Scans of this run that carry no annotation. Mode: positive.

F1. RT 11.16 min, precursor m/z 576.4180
strong (>30%): 363.173 475.297 520.354
medium (5-30%): 129.990 251.042 251.086 266.966 307.110 308.111 325.119 340.051 341.230 364.174 419.232 442.307 476.300 521.360 567.339 573.403 573.833 574.344 574.548

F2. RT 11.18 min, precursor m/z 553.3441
strong (>30%): 497.278
medium (5-30%): 498.282 508.545 551.351
weak (<5%): 499.280

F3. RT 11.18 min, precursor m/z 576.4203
strong (>30%): 307.108 363.169 364.174 475.295 476.300 520.353 521.357
medium (5-30%): 184.977 251.047 256.259 267.102 308.114 372.975 419.232 475.700 516.294 522.363 536.582 545.861 573.452 573.837 574.844

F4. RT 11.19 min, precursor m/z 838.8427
strong (>30%): 226.951
medium (5-30%): 115.073 129.983 158.963 265.964 269.959 294.933 329.035 362.925 363.927 370.352 401.939 403.993 430.913 494.574 498.899 566.889 702.876 703.876 770.857 771.470 838.831

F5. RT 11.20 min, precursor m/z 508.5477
strong (>30%): 508.545
medium (5-30%): 256.261
weak (<5%): 257.262 258.277 270.308 283.319 284.294 284.346 286.303 314.167 327.225 340.362 376.217 437.238 439.147 442.305 459.241 470.337 493.258 493.536 506.277 506.555

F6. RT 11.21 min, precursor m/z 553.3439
strong (>30%): 497.277 508.542 509.550 551.356
medium (5-30%): 145.963 151.038 186.086 232.192 277.109 298.344 352.801 441.205 441.259 481.271 485.366 498.282 499.270 507.312 549.826 550.631 551.626 553.352

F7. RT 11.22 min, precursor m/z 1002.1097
strong (>30%): 494.565 495.566
medium (5-30%): 215.055 217.085 226.949 254.174 273.177 321.865 323.327 349.028 362.928 388.859 411.892 456.830 457.839 463.315 496.572 497.569 524.827 703.528 796.792 892.681

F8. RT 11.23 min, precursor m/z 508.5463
strong (>30%): 508.545
medium (5-30%): 256.263 441.297 469.325
weak (<5%): 186.202 197.980 243.120 257.257 265.038 284.292 287.158 354.375 391.194 418.234 437.232 462.757 465.394 473.753 477.746 506.234 506.533 506.823

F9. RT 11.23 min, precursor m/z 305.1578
strong (>30%): 305.158
medium (5-30%): 303.103
weak (<5%): 195.059 207.011 237.134 247.028 272.125 287.235 303.148 303.228

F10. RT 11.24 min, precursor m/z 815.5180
strong (>30%): 226.950 815.510
medium (5-30%): 129.988 134.998 135.081 158.965 227.954 243.941 268.953 342.915 362.910 378.900 417.327 435.363 534.261 540.893 547.020 549.406 572.941 632.877 811.673 813.560

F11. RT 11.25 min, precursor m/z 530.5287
strong (>30%): 530.524
medium (5-30%): 158.963 226.949
weak (<5%): 90.975 148.006 247.171 256.965 269.988 270.977 293.144 319.917 322.970 340.211 343.268 347.092 348.781 363.307 439.249 517.890 527.561 528.313 528.557

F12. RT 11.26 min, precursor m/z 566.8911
strong (>30%): 158.963 226.951 362.923 430.914
medium (5-30%): 210.121 227.196 271.229 293.086 294.937 333.155 459.290 496.324 499.264 501.887 521.570 523.564 530.531 532.339 564.335 564.614 565.336 565.368

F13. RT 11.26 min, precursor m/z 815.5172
strong (>30%): 815.511
medium (5-30%): 129.050 216.917 226.944 228.961 243.937 257.103 294.933 319.234 339.991 397.222 417.264 420.882 465.226 472.838 474.878 494.553 498.915 539.257 751.506 813.464 813.540

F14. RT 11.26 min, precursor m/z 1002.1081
strong (>30%): 226.950 494.565 495.567
medium (5-30%): 125.057 158.962 181.936 333.948 362.926 379.934 401.931 430.911 453.147 461.982 469.320 498.904 566.882 702.873 752.920 755.730 831.709 864.790 884.650

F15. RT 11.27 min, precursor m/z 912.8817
strong (>30%): 494.562
medium (5-30%): 173.040 226.949 231.101 235.182 242.928 265.964 336.933 347.085 362.917 466.544 469.321 480.516 495.565 536.314 537.910 543.009 564.311 677.286 677.590 743.866 847.517

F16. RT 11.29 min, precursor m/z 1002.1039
strong (>30%): 494.563
medium (5-30%): 226.950 362.929 495.566 496.570
weak (<5%): 430.913 456.837 702.867 770.844

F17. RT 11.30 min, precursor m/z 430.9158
strong (>30%): 226.951
medium (5-30%): 149.023 158.965 227.954 228.958 251.130 265.154 294.936 310.146 311.287 320.859 324.978 345.178 362.919 375.193 383.333 428.242 428.726 429.192 429.274 429.319 429.390

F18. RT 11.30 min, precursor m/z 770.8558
strong (>30%): 226.950 362.923 498.901 566.891 634.878
medium (5-30%): 158.962 158.988 165.012 226.807 227.959 265.961 278.183 291.701 294.941 295.969 429.159 430.912 448.912 702.873 717.889 737.939 767.402

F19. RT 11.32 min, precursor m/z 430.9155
strong (>30%): 226.949
medium (5-30%): 158.963 227.955 228.957 362.924 428.225 429.313
weak (<5%): 294.938 329.182 415.251

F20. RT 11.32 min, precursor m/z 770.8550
strong (>30%): 226.951 498.898
medium (5-30%): 122.090 158.967 184.890 256.259 256.906 294.943 362.929 428.504 430.912 432.917 437.000 494.568 500.909 566.890 583.883 599.447 634.883 702.888 767.528 770.852

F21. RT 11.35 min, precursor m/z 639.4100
strong (>30%): 639.408
medium (5-30%): 140.079 150.055 158.960 162.052 199.071 226.954 227.965 278.110 288.177 437.229 492.555 554.868 555.346 570.327 571.313 577.036 596.454 636.898 637.275 637.440 637.655

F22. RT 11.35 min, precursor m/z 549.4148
strong (>30%): 151.035 303.263 508.544
medium (5-30%): 184.101 188.108 197.109 207.064 209.052 226.955 282.311 296.295 310.926 361.268 399.226 481.259 508.603 510.566 529.377 546.526 547.324 547.429 549.412

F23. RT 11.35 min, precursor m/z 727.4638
strong (>30%): 727.462
medium (5-30%): 129.983 133.088 158.961 175.131 218.930 223.093 226.952 255.063 265.960 329.190 362.927 388.842 456.839 473.272 495.598 511.070 519.405 724.475 724.566
weak (<5%): 320.860 672.570

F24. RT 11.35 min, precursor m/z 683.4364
strong (>30%): 683.434
medium (5-30%): 150.128 158.960 174.952 179.101 215.081 226.946 258.075 269.172 277.162 286.110 362.326 390.254 463.250 585.462 595.152 613.341 613.603 635.904 647.906 677.508 681.396

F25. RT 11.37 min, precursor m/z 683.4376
strong (>30%): 683.433
medium (5-30%): 158.940 158.963 173.080 221.077 254.294 261.067 265.960 287.154 329.154 341.024 345.249 397.193 435.221 476.169 484.150 515.905 543.358 613.337 645.360 681.465 681.547

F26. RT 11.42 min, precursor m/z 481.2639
strong (>30%): 481.262
medium (5-30%): 140.955 149.031 182.044 242.284 257.306 331.340 343.131 437.235 441.297 442.304 463.519 479.290 479.324
weak (<5%): 239.055 239.249 256.270 263.143 304.163 315.153 478.279 479.365

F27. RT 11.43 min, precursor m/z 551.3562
strong (>30%): 508.545 509.549 551.357
medium (5-30%): 254.283 282.319 284.292 413.281 481.260 492.764 540.349 548.876
weak (<5%): 95.087 102.088 156.064 210.116 354.985 413.989 482.271 485.273 497.117 505.432 549.851

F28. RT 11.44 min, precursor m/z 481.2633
strong (>30%): 481.261
medium (5-30%): 226.948 259.087 285.303 294.172 334.095 362.345 417.238 441.295 449.260
weak (<5%): 180.171 329.205 337.161 343.030 415.654 432.834 438.412 444.236 478.178 478.265 479.259 479.436

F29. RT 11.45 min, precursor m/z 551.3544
strong (>30%): 508.543 509.549 551.355
medium (5-30%): 165.120 256.262 282.320 349.191 413.227 465.240 481.255 510.551 549.150 549.332
weak (<5%): 185.953 198.056 226.250 226.945 284.291 316.978 339.192 535.436 547.374

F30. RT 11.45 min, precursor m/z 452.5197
strong (>30%): 452.520
medium (5-30%): 182.893 189.032 206.929 227.248 228.263 316.793 318.024 335.242 376.866 386.153 394.208 413.268 414.235 419.236 449.257 449.323 449.496 450.317

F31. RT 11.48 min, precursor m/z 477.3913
strong (>30%): 167.066 179.107 208.138 240.981 242.292 243.931 249.147 270.974 275.167 301.173 339.291 347.271 359.169 435.209 440.272 446.795 459.273 472.289 474.336 475.277 475.496 477.391

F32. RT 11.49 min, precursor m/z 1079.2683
strong (>30%): 1077.253 1079.266
medium (5-30%): 226.949 239.096 281.050 315.196 328.974 340.072 362.924 397.221 401.938 402.944 430.916 490.794 498.920 566.888 582.816 641.105 648.550 848.887 851.807 945.844

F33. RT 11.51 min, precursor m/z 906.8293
strong (>30%): 226.951 362.922 903.558 904.553
medium (5-30%): 129.983 158.964 265.959 430.912 494.565 498.898 504.343 566.897 601.194 634.873 702.862 770.846 838.844 863.628 885.556 903.653 903.775 904.666

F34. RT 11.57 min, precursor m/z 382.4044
strong (>30%): 382.402
medium (5-30%): 107.968 116.083 117.093 130.004 130.125 240.256 244.921 245.109 251.036 306.287 344.227

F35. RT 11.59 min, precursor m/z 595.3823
strong (>30%): 595.383
medium (5-30%): 122.095 139.066 158.964 170.054 171.067 199.088 200.078 205.083 209.119 226.951 229.067 260.123 268.298 284.299 362.925 430.920 456.835 460.936 525.282 526.292 593.877

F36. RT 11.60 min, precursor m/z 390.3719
strong (>30%): 390.367
medium (5-30%): 133.087 184.894 185.885 221.139 241.844 252.878 252.969 301.129 307.144 371.225 388.268 388.378

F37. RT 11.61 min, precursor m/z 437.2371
strong (>30%): 437.235
medium (5-30%): 165.010 434.283 435.222
weak (<5%): 124.937 130.989 133.985 232.086 243.301 252.865 263.010 278.237 279.843 282.332 320.867 321.151 371.169 402.251 419.338 434.761 435.143 435.292

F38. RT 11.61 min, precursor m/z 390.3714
strong (>30%): 257.066 390.372
medium (5-30%): 129.984 215.099 263.117 291.186 302.124 323.216 337.194 361.898 388.142 388.198 388.404

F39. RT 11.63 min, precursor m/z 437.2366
strong (>30%): 437.235
medium (5-30%): 226.947
weak (<5%): 112.038 135.001 139.111 184.890 190.008 191.069 200.983 214.212 214.262 215.134 230.065 251.087 252.881 280.153 329.310 402.267 418.377 429.718 434.292 435.282

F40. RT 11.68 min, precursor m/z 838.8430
strong (>30%): 226.951 566.886
medium (5-30%): 158.960 251.298 253.061 256.964 325.338 362.928 378.913 411.328 430.916 431.905 463.894 494.572 498.896 501.354 634.877 673.883 702.866 770.836 771.481 772.477

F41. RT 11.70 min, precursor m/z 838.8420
strong (>30%): 226.950
medium (5-30%): 158.962 173.075 178.073 228.959 285.246 333.979 362.925 430.913 469.934 481.269 498.897 566.885 632.628 634.868 636.880 700.897 702.860 703.871 770.853 772.493 835.069

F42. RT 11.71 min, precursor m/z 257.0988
strong (>30%): 257.100
medium (5-30%): 180.180 183.074 200.126 214.128 241.164 255.129 255.153

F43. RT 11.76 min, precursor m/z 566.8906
strong (>30%): 158.962 226.951 294.932 362.923 430.910
medium (5-30%): 158.120 165.011 177.111 265.961 279.129 282.310 285.204 481.258 510.566 520.579 521.580 522.547 526.933 564.602 565.278 565.326 565.376

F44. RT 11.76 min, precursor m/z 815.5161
strong (>30%): 815.508
medium (5-30%): 186.998 193.159 209.034 226.863 226.951 227.953 338.949 357.240 388.844 430.910 442.870 455.323 494.574 497.273 498.908 504.856 543.932 549.488 715.560 794.717 800.591

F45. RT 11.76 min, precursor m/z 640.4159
strong (>30%): 569.316 640.415
medium (5-30%): 112.046 122.096 177.127 192.142 205.042 210.049 239.955 258.075 311.287 397.201 440.877 485.362 535.341 575.329 607.371 618.408 625.989 637.341 638.348 638.695

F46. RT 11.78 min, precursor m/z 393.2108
strong (>30%): 393.209
medium (5-30%): 158.958
weak (<5%): 120.986 142.122 185.036 198.195 215.150 216.788 226.951 255.937 257.036 282.311 302.036 311.118 319.099 349.186 390.246 391.161 391.282

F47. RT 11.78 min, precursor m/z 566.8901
strong (>30%): 158.962 226.950 294.935 362.926 430.908
medium (5-30%): 109.099 171.028 188.859 257.266 265.960 282.314 283.317 284.300 356.382 364.909 431.917 441.216 520.578 522.554 564.599 565.349 566.888

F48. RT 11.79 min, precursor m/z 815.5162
strong (>30%): 815.512
medium (5-30%): 149.811 158.960 202.987 226.949 261.179 262.116 265.957 320.868 362.924 378.903 430.906 494.564 500.915 515.876 542.946 608.868 678.090 717.430 754.685 812.643 813.566

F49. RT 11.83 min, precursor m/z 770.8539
strong (>30%): 226.950 430.910 498.898
medium (5-30%): 129.983 158.962 165.040 221.973 266.979 294.937 311.891 362.922 437.162 494.558 499.972 551.820 566.883 578.801 583.100 634.872 703.379 768.456 770.845

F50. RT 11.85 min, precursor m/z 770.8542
strong (>30%): 158.965 226.950 430.911 498.897 566.889
medium (5-30%): 118.972 156.989 189.087 197.971 272.092 284.818 295.145 336.948 359.176 362.925 363.925 401.947 431.915 469.914 634.875 703.875 770.849

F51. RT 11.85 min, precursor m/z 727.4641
strong (>30%): 727.454
medium (5-30%): 151.076 226.945 252.869 430.903 494.560 524.832 588.977 593.813 657.372 664.336 685.431 686.433 687.442 702.872 725.419 725.532
weak (<5%): 136.108 301.171 310.308 588.147 688.454

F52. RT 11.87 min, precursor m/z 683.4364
strong (>30%): 683.432
medium (5-30%): 220.097 226.949 231.174 255.059 261.025 271.145 277.188 304.977 321.868 343.210 362.944 378.884 407.946 436.180 494.566 566.882 615.077 639.245 679.469 680.391 681.423

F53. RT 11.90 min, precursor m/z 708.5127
strong (>30%): 495.268 551.330 663.454 664.458 708.514
medium (5-30%): 120.089 129.984 158.962 226.951 227.153 279.155 296.992 439.201 439.306 495.570 496.268 552.330 607.397 608.389 663.534 665.452 704.458

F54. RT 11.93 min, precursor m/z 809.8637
strong (>30%): 150.127
medium (5-30%): 151.127 226.950 265.961 430.910 469.922 605.884 634.884 807.538
weak (<5%): 129.991 134.100 135.107 148.114 282.942 362.918 401.945 409.284 470.028 602.983 673.888 702.889

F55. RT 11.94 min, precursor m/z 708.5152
strong (>30%): 495.266 551.327 663.453 664.458 708.512
medium (5-30%): 439.201 496.267 497.271 552.330 607.390 608.392 665.458
weak (<5%): 383.140 440.204

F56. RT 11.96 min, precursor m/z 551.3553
strong (>30%): 481.254 551.357
medium (5-30%): 129.988 158.961 197.977 214.116 226.947 254.278 265.959 286.295 287.142 332.173 419.228 432.916 464.523 465.247 467.195 481.207 508.289 548.614 549.336 549.582

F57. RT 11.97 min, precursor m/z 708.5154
strong (>30%): 495.389 496.391 551.465 663.618 664.621
medium (5-30%): 439.313 440.316 497.395 552.469 553.470 607.542 608.545 665.622

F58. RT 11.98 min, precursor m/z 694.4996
strong (>30%): 439.315 495.386 663.614 664.620
medium (5-30%): 227.007 362.280 362.782 363.262 383.233 384.234 420.986 488.252 496.396 551.465 552.462 553.482 607.547 625.637 665.628 666.629 690.954 692.951

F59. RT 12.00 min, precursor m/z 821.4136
strong (>30%): 685.604 686.611
medium (5-30%): 159.005 161.148 162.168 164.186 227.006 340.293 571.779 687.618 688.617 819.821
weak (<5%): 147.120 156.139 158.191 159.136 160.006 181.161 493.903 522.461 643.707

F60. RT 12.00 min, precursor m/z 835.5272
strong (>30%): 173.121
medium (5-30%): 174.123 227.008 363.013 431.019 567.034 635.032 685.612 703.035
weak (<5%): 171.104

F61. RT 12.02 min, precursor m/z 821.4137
strong (>30%): 685.436 686.437
medium (5-30%): 158.151 158.961 160.109 162.126 213.008 226.948 265.967 362.930 438.692 571.733 629.089 687.440 688.443 817.492 818.524
weak (<5%): 157.088 209.041 228.947 488.338 817.531

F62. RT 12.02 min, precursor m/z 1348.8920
strong (>30%): 685.435 686.439
medium (5-30%): 226.951 265.964 430.913 469.932 479.895 579.890 605.911 634.862 684.486 686.567 687.444 688.445 702.861 999.800 1172.082 1221.405 1233.259 1348.890
weak (<5%): 663.467 719.690

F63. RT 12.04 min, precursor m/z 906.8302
strong (>30%): 226.949 245.099 362.925 903.566
medium (5-30%): 158.959 198.950 241.066 242.194 243.088 243.122 245.125 246.099 247.114 323.965 326.064 343.860 566.878 634.873 702.858 770.861 903.741 904.561

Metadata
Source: Cyanobacteria
Instrument: maXis
Preparation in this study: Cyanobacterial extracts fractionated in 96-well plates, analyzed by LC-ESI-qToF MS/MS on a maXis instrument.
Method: LC-ESI-qToF MS/MS, maXis
Data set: Cyanobacteria
Repository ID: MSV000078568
